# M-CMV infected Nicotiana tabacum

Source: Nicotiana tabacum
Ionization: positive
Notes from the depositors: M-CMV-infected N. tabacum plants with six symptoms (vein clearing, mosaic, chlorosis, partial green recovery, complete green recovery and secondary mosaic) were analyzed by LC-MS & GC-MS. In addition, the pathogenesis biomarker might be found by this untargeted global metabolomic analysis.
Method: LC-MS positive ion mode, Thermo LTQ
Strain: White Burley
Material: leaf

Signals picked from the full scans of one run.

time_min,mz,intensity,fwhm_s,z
3.92,478.4,1.7e4,4,-
3.92,364.1,1.5e4,2,-
3.92,471.4,8.9e3,4,-
3.92,365.1,8.8e3,4,-
3.93,233.2,4.1e4,3,-
3.93,467.3,2.1e4,3,-
3.93,519.3,2.0e4,4,1
3.93,341.3,2.0e4,3,-
3.93,638.3,1.6e4,3,-
3.93,293.3,1.5e4,3,-
3.93,806.4,1.1e4,4,-
3.93,405.2,9.7e3,7,-
3.93,542.5,8.7e3,3,-
3.94,363.3,1.7e4,3,-
3.94,541.4,1.4e4,2,-
3.94,969.2,1.0e4,4,1
3.94,981.4,8.9e3,3,-
3.95,451.2,3.1e4,2,1
3.95,362.3,1.9e4,3,-
3.95,468.1,1.4e4,3,-
3.95,381.4,1.3e4,3,-
3.95,367.3,1.2e4,3,-
3.95,361.4,1.2e4,4,-
3.95,282.2,1.1e4,3,-
3.95,317.3,1.8e4,2,-
3.95,357.3,1.8e4,2,-
3.95,339.3,1.1e4,3,-
3.95,474.3,9.2e3,3,-
3.95,358.4,9.1e3,9,-
3.95,311.2,9.0e3,5,-
3.95,354.3,8.6e3,3,-
3.96,356.3,3.5e4,2,-
3.96,355.4,2.8e4,2,-
3.96,333.3,2.3e4,2,-
3.96,340.3,1.2e4,7,-
3.96,351.3,9.7e3,3,-
3.97,189.1,4.3e4,2,-
3.97,238.2,3.0e4,2,-
3.97,306.1,1.7e4,3,-
3.97,310.3,1.4e4,3,-
3.97,845.5,1.3e4,2,-
3.98,618.2,1.3e4,4,-
3.98,489.5,1.2e4,3,1
3.98,260.2,1.1e4,4,-
3.98,169.1,3.5e4,41,-
3.98,218.1,2.2e4,3,-
3.99,318.4,4.0e4,2,-
3.99,321.1,2.2e4,2,-
3.99,628.3,1.5e4,4,-
3.99,387.4,1.2e4,4,-
3.99,518.4,1.0e4,3,-
4.00,320.1,4.1e4,2,-
4.00,603.2,2.6e4,2,-
4.00,299.5,2.3e4,2,-
4.00,604.2,2.2e4,2,1
4.00,323.3,2.1e4,3,-
4.00,602.3,1.6e4,4,-
4.00,401.3,1.4e4,2,-
4.00,777.4,1.0e4,3,-
4.00,402.3,9.0e3,2,-
4.00,108.0,8.7e3,35,-
4.00,624.4,3.3e4,3,-
4.01,222.0,4.3e4,4,-
4.01,173.1,4.2e4,3,-
4.01,511.3,1.2e4,4,-
4.01,290.2,8.9e3,8,-
4.02,227.2,5.0e4,4,-
4.02,700.3,2.8e4,1,-
4.02,839.4,2.7e4,3,-
4.02,840.3,2.6e4,2,-
4.02,242.2,2.4e4,3,-
4.02,805.4,2.0e4,2,-
4.02,457.4,1.4e4,4,-
4.02,221.3,1.2e4,5,-
4.03,224.1,3.3e4,3,-
4.03,247.2,2.5e4,2,-
4.03,413.4,2.2e4,4,-
4.03,101.0,1.6e4,44,-
4.03,366.3,1.2e4,2,-
4.03,225.2,3.8e4,2,-
4.03,282.2,3.6e4,2,-
4.03,346.2,3.2e4,2,-
4.03,308.2,3.1e4,3,-
4.03,246.2,1.9e4,3,-
4.03,536.2,9.7e3,4,-
4.03,351.3,9.5e3,4,-
4.03,584.4,9.3e3,3,-
4.04,313.3,1.3e4,4,-
4.05,230.1,1.3e4,3,-
4.06,481.4,4.5e4,2,1
4.06,80.2,1.3e4,2,-
4.06,621.8,1.2e4,3,-
4.06,805.5,3.1e4,2,1
4.06,700.2,2.9e4,2,1
4.06,844.9,2.4e4,2,-
4.06,553.4,2.4e4,2,1
4.06,373.4,1.7e4,3,-
4.06,605.1,1.7e4,1,-
4.06,867.4,1.6e4,3,1
4.06,876.4,1.5e4,3,1
4.06,368.3,1.5e4,3,-
4.06,519.4,1.1e4,4,-
4.06,441.4,9.9e3,6,-
4.06,532.3,8.7e3,2,-
4.06,879.3,8.6e3,4,-
4.07,192.1,2.4e4,2,-
4.07,534.2,1.3e4,3,1
4.08,691.8,1.5e4,1,-
4.09,294.3,1.4e4,3,-
4.09,404.5,1.3e4,3,-
4.09,411.4,1.1e4,3,-
4.09,644.5,9.5e3,2,1
4.09,610.5,9.2e3,4,-
4.09,981.4,3.2e4,3,1
4.09,804.8,1.5e4,3,-
4.09,265.1,1.4e4,2,-
4.10,107.0,1.4e4,31,-
4.11,386.3,1.1e4,2,-
4.11,865.4,1.0e4,4,-
4.12,249.2,3.5e4,2,-
4.12,839.0,3.4e4,4,-
4.12,235.1,2.5e4,5,-
4.12,268.2,2.2e4,2,-
4.12,242.2,1.7e4,4,-
4.12,269.2,1.5e4,4,-
4.12,874.3,1.3e4,1,1
4.12,354.2,1.3e4,3,-
4.12,491.5,8.7e3,6,-
4.13,837.5,4.4e4,2,-
4.13,457.4,2.0e4,2,-
4.13,633.7,1.5e4,2,-
4.13,273.2,1.0e4,4,-
4.13,451.3,9.7e3,4,-
4.13,691.2,9.3e3,1,-
4.13,292.3,2.6e4,2,-
4.13,492.3,1.4e4,5,-
4.13,298.3,1.2e4,2,-
4.14,191.1,5.1e4,2,-
4.14,634.4,1.3e4,2,-
4.15,262.1,9.6e3,8,-
4.15,253.3,9.0e3,10,-
4.16,594.3,1.0e4,2,-
4.17,592.2,4.2e4,2,-
4.17,520.1,3.3e4,2,-
4.17,546.6,1.7e4,3,-
4.17,575.4,1.4e4,4,-
4.17,483.5,1.3e4,3,-
4.17,821.8,1.2e4,2,-
4.17,394.5,9.6e3,3,-
4.18,525.5,3.6e4,2,-
4.18,822.9,2.6e4,2,-
4.18,390.4,2.0e4,4,-
4.18,968.6,1.4e4,3,-
4.18,560.3,1.2e4,4,1
4.18,610.3,8.6e3,3,-
4.18,752.1,4.0e4,1,-
4.18,241.2,3.3e4,2,-
4.18,216.3,3.1e4,3,-
4.18,970.4,2.9e4,2,-
4.18,294.1,2.6e4,1,-
4.18,389.3,2.5e4,3,-
4.18,991.6,2.5e4,2,1
4.18,238.2,1.8e4,2,-
4.18,757.6,1.5e4,2,1
4.18,827.3,1.4e4,4,-
4.18,299.3,1.4e4,5,-
4.18,411.3,1.4e4,2,1
4.18,242.2,1.3e4,2,-
4.18,552.6,1.3e4,3,-
4.18,345.4,1.1e4,3,-
4.19,805.3,5.1e4,3,1
4.19,353.3,1.9e4,4,-
4.20,606.2,2.4e4,2,1
4.20,363.2,1.6e4,2,1
4.20,634.0,1.2e4,3,1
4.20,369.3,1.1e4,3,-
4.20,370.4,1.1e4,4,-
4.20,611.4,1.1e4,3,-
4.20,640.6,1.0e4,3,1
4.20,484.5,8.9e3,3,-
4.20,367.4,8.5e3,6,-
4.21,837.2,2.4e4,2,-
4.21,285.2,1.9e4,2,-
4.21,331.3,1.9e4,6,-
4.21,368.2,1.6e4,2,-
4.21,306.2,1.5e4,4,-
4.21,231.2,1.4e4,4,-
4.21,330.3,1.3e4,3,-
4.21,365.3,1.2e4,2,-
4.21,302.2,2.9e4,2,-
4.21,226.2,2.6e4,3,-
4.21,536.2,2.1e4,2,-
4.21,240.1,2.0e4,3,-
4.21,326.2,1.6e4,3,-
4.21,541.4,1.4e4,2,-
4.21,325.3,1.2e4,4,-
4.21,538.2,1.1e4,4,-
4.21,454.3,9.2e3,4,-
4.22,254.2,2.3e4,3,-
4.22,432.4,1.0e4,2,-
